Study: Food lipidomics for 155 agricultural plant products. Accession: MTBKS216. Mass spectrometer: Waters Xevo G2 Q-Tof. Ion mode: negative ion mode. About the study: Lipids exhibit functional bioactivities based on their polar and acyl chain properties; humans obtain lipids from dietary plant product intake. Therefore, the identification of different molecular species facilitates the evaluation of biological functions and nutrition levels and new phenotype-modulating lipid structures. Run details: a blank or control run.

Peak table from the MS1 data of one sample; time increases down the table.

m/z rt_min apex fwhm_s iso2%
136.051 2.44 1.6e2 2 -
199.807 2.45 4.2e2 2 -
255.818 2.45 3.4e2 2 -
259.817 2.45 2.1e2 1 -
167.879 2.45 2.2e2 3 -
137.035 2.46 1.6e2 2 -
216.879 2.46 1.5e2 2 -
201.806 2.46 1.8e2 2 -
322.712 2.47 3.0e2 2 -
107.024 2.47 2.4e2 4 -
137.008 2.47 1.5e2 3 -
669.438 2.48 2.2e2 2 -
106.043 2.48 1.7e2 2 -
257.813 2.48 2.4e2 1 -
318.715 2.48 1.4e2 2 -
180.923 2.48 1.4e2 2 -
142.884 2.49 2.5e2 1 -
245.897 2.49 2.5e2 3 -
107.022 2.49 2.3e2 1 -
130.041 2.49 1.9e2 2 -
144.879 2.50 3.2e2 1 -
146.964 2.50 1.6e2 2 -
299.206 2.50 1.5e2 3 -
170.882 2.51 2.5e2 3 -
259.819 2.51 2.2e2 3 -
322.716 2.51 2.7e2 1 -
121.041 2.51 2.5e2 2 -
185.868 2.52 1.5e2 2 -
299.859 2.52 1.9e2 1 -
142.883 2.53 2.5e2 1 -
148.047 2.53 1.6e2 2 -
695.462 2.53 1.5e2 4 -
341.914 2.53 2.8e2 2 -
299.196 2.53 2.7e2 2 -
297.870 2.53 2.0e2 1 -
257.815 2.53 3.3e2 2 -
318.717 2.53 2.9e2 2 -
170.884 2.53 2.4e2 3 -
322.712 2.54 3.1e2 2 -
243.900 2.54 3.7e2 1 -
